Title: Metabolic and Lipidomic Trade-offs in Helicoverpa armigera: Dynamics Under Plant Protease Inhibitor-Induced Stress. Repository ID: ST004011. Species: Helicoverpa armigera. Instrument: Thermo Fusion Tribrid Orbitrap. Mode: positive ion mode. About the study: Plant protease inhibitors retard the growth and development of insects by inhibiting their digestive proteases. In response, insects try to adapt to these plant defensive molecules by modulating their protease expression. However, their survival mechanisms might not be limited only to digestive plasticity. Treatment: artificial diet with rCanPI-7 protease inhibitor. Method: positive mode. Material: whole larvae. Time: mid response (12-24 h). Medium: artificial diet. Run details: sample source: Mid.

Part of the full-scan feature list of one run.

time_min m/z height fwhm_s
0.66 439.191 1.6e5 9
0.66 351.139 1.6e5 8
0.66 575.255 1.6e5 9
0.66 483.217 1.4e5 8
0.66 307.114 1.4e5 9
0.66 527.243 1.4e5 11
0.66 261.143 1.3e5 11
0.66 403.134 9.9e4 8
0.66 555.274 9.2e4 11
0.66 401.285 8.5e4 8
0.69 285.098 1.4e6 9
0.69 281.105 6.3e5 13
0.69 335.144 2.4e5 8
0.69 291.118 1.8e5 8
0.69 379.170 1.7e5 8
0.69 423.197 1.6e5 9
0.69 480.278 1.5e5 15
0.69 256.174 1.5e5 11
0.69 312.190 1.2e5 13
0.69 393.186 1.2e5 8
0.69 402.267 1.1e5 8
0.69 497.259 1.0e5 9
0.69 274.211 1.0e5 8
0.69 303.118 8.7e4 9
0.69 340.257 8.6e4 11
0.69 479.222 7.9e4 9
0.69 267.205 7.5e4 9
0.69 386.236 7.4e4 8
0.69 444.278 6.0e4 8
0.72 349.160 7.1e5 8
0.72 328.231 4.7e5 9
0.72 387.139 4.5e5 11
0.72 259.983 2.8e5 9
0.72 784.396 1.9e5 11
0.72 366.210 1.1e5 13
0.72 467.222 1.1e5 11
0.72 333.129 1.1e5 8
0.72 260.195 9.3e4 13
0.72 377.154 8.5e4 8
0.72 375.139 8.2e4 8
